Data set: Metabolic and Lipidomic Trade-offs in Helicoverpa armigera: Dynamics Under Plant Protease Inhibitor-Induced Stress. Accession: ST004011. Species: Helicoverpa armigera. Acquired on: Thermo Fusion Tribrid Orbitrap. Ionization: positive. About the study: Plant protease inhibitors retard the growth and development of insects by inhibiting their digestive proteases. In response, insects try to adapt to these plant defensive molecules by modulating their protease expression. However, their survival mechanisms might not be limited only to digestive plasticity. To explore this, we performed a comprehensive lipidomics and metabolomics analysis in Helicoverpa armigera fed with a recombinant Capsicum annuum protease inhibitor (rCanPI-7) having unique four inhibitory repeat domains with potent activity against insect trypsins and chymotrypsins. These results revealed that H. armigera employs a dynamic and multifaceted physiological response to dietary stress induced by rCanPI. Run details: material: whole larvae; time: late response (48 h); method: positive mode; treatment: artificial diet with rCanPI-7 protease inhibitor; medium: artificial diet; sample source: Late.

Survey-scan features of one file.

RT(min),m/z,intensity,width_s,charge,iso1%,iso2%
5.55,450.355,1.1e5,13,-,-,-
5.55,817.574,9.6e4,24,-,-,-
5.55,659.411,9.1e4,9,-,-,-
5.55,680.505,7.7e4,30,-,-,-
5.55,698.516,6.8e4,17,-,-,-
5.55,638.333,6.7e4,13,-,-,-
5.58,683.539,7.4e5,7,1,47,-
5.58,336.324,2.4e5,19,1,28,-
5.58,483.221,1.7e5,17,-,-,-
5.58,450.389,1.5e5,13,1,30,-
5.58,745.509,1.5e5,11,1,46,-
5.58,369.237,1.4e5,11,-,-,-
5.58,551.208,1.0e5,13,-,-,-
5.58,818.542,9.0e4,19,2,99,-
5.58,716.470,9.0e4,11,1,51,-
5.58,505.203,7.6e4,17,-,-,-
5.61,868.594,9.7e5,17,1,46,15
5.61,758.558,9.5e5,15,1,44,-
5.61,709.555,5.5e5,19,1,38,11
5.61,1044.698,3.8e5,15,1,53,19
5.61,415.234,1.7e5,26,1,26,-
5.64,916.651,4.0e5,13,1,54,17
5.64,331.282,2.9e5,19,1,22,-
5.64,666.474,2.2e5,15,1,41,-
5.64,848.560,1.2e5,47,-,-,-
5.64,771.525,1.0e5,13,1,50,-
5.64,593.474,9.1e4,39,-,-,-
5.68,824.568,8.4e5,17,1,47,13
5.68,357.297,3.0e5,26,1,26,-
5.68,281.245,2.6e5,17,1,17,-
5.68,735.570,2.6e5,19,1,47,-
5.68,339.287,2.3e5,32,1,24,-
5.68,596.375,1.7e5,17,1,42,-
5.68,601.331,9.7e4,21,-,-,-
5.71,313.271,1.2e6,32,1,23,-
5.71,714.532,8.5e5,13,1,42,-
5.71,295.261,7.3e5,13,1,23,-
5.71,1000.672,6.8e5,15,1,58,22
5.71,872.625,5.8e5,13,1,49,21
5.71,263.235,5.2e5,15,1,21,-
